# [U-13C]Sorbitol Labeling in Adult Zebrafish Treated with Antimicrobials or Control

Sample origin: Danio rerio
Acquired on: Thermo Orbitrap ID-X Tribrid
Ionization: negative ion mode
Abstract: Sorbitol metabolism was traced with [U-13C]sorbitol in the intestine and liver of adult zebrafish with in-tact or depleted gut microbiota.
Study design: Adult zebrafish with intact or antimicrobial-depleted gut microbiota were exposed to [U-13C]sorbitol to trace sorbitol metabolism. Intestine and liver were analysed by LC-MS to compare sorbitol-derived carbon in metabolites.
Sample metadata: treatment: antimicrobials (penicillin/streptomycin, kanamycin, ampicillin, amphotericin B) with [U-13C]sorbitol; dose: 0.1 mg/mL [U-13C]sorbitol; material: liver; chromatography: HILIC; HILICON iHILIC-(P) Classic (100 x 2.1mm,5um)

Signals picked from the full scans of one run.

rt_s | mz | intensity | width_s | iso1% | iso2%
119 | 241.144 | 6.3e3 | 13 | - | -
119 | 350.165 | 4.7e3 | 5 | - | -
119 | 909.549 | 4.5e3 | 5 | - | -
119 | 227.092 | 4.4e3 | 8 | - | -
119 | 203.092 | 4.4e3 | 17 | - | -
119 | 203.129 | 4.0e3 | 5 | - | -
119 | 433.236 | 3.6e3 | 19 | - | -
119 | 113.024 | 3.0e3 | 4 | - | -
119 | 835.532 | 2.9e3 | 6 | - | -
120 | 531.310 | 8.6e4 | 6 | 23 | -
120 | 96.970 | 7.6e4 | 8 | - | -
120 | 207.059 | 4.3e4 | 17 | 18 | -
120 | 83.025 | 1.5e4 | 12 | - | -
120 | 166.054 | 8.0e3 | 13 | - | -
120 | 232.979 | 7.2e3 | 6 | - | -
120 | 350.098 | 6.9e3 | 12 | - | -
120 | 109.041 | 6.3e3 | 8 | - | -
120 | 116.035 | 5.9e3 | 9 | - | -
120 | 143.021 | 5.7e3 | 10 | - | -
120 | 355.187 | 5.0e3 | 9 | - | -
120 | 113.061 | 4.7e3 | 10 | - | -
120 | 88.004 | 4.5e3 | 4 | - | -
120 | 296.096 | 4.5e3 | 16 | - | -
120 | 232.924 | 4.0e3 | 10 | - | -
120 | 440.211 | 3.8e3 | 18 | - | -
120 | 531.323 | 7.9e4 | 11 | - | -
120 | 478.294 | 1.3e4 | 13 | - | -
120 | 516.291 | 9.2e3 | 15 | - | -
120 | 599.320 | 9.0e3 | 13 | - | -
120 | 169.017 | 8.3e3 | 13 | - | -
120 | 532.340 | 6.4e3 | 13 | - | -
120 | 381.192 | 4.8e3 | 11 | - | -
120 | 408.206 | 4.3e3 | 11 | - | -
120 | 626.346 | 3.0e3 | 10 | - | -
121 | 100.933 | 1.8e4 | 19 | - | -
121 | 409.236 | 1.1e4 | 19 | - | -
121 | 159.102 | 1.1e4 | 14 | - | -
121 | 418.325 | 8.6e3 | 19 | - | -
121 | 221.155 | 6.5e3 | 6 | - | -
121 | 218.006 | 6.4e3 | 13 | - | -
121 | 185.118 | 6.1e3 | 10 | - | -
121 | 605.406 | 6.0e3 | 11 | - | -
121 | 85.999 | 5.7e3 | 9 | - | -
121 | 99.020 | 4.9e3 | 4 | - | -
121 | 215.129 | 4.4e3 | 14 | - | -
121 | 140.071 | 3.8e3 | 6 | - | -
121 | 454.227 | 3.6e3 | 14 | - | -
121 | 177.092 | 3.4e3 | 16 | - | -
121 | 134.865 | 3.2e3 | 6 | - | -
121 | 127.040 | 3.0e3 | 8 | - | -
121 | 613.303 | 3.4e4 | 18 | 38 | 7
121 | 349.106 | 2.4e4 | 17 | - | -
121 | 121.031 | 1.6e4 | 8 | - | -
121 | 130.944 | 1.5e4 | 16 | - | -
121 | 524.300 | 1.2e4 | 16 | - | -
121 | 262.075 | 6.6e3 | 12 | - | -
121 | 123.980 | 5.7e3 | 9 | - | -
121 | 135.971 | 5.1e3 | 5 | - | -
121 | 130.957 | 4.0e3 | 6 | - | -
121 | 318.138 | 4.0e3 | 7 | - | -
121 | 313.165 | 3.5e3 | 5 | - | -
121 | 458.221 | 3.1e3 | 8 | - | -
121 | 180.033 | 2.8e4 | 8 | - | -
121 | 88.004 | 1.6e4 | 19 | - | -
121 | 548.298 | 8.9e3 | 10 | - | -
121 | 264.091 | 8.8e3 | 18 | - | -
121 | 188.101 | 6.2e3 | 15 | - | -
121 | 185.154 | 5.3e3 | 13 | - | -
121 | 386.164 | 5.2e3 | 6 | - | -
121 | 482.316 | 3.7e3 | 5 | - | -
121 | 370.169 | 3.1e3 | 9 | - | -
121 | 531.691 | 3.1e3 | 18 | - | -
122 | 142.020 | 2.7e4 | 22 | - | -
122 | 143.035 | 2.7e4 | 21 | - | -
122 | 531.263 | 1.2e4 | 7 | - | -
122 | 173.423 | 1.2e4 | 12 | - | -
122 | 267.089 | 1.0e4 | 5 | - | -
122 | 429.079 | 6.1e3 | 11 | - | -
122 | 436.283 | 5.9e3 | 10 | - | -
122 | 208.065 | 5.9e3 | 6 | - | -
122 | 774.543 | 4.3e3 | 10 | - | -
122 | 149.061 | 4.2e3 | 19 | - | -
122 | 304.112 | 1.8e4 | 19 | 15 | -
122 | 201.025 | 1.3e4 | 21 | - | -
122 | 99.925 | 5.7e3 | 19 | - | -
122 | 518.287 | 5.7e3 | 4 | - | -
122 | 506.325 | 4.6e3 | 12 | - | -
122 | 269.248 | 4.4e3 | 14 | - | -
122 | 546.319 | 4.3e3 | 5 | - | -
122 | 556.352 | 4.1e3 | 6 | - | -
122 | 172.098 | 3.7e3 | 19 | - | -
122 | 134.047 | 3.5e3 | 19 | - | -
122 | 243.179 | 3.4e3 | 7 | - | -
123 | 270.101 | 4.8e4 | 21 | - | -
123 | 547.294 | 2.9e4 | 19 | - | -
123 | 141.019 | 2.5e4 | 10 | - | -
123 | 294.179 | 2.1e4 | 24 | - | -
123 | 256.236 | 2.1e4 | 24 | 11 | -
123 | 481.313 | 2.1e4 | 17 | - | -
123 | 334.095 | 1.4e4 | 17 | - | -
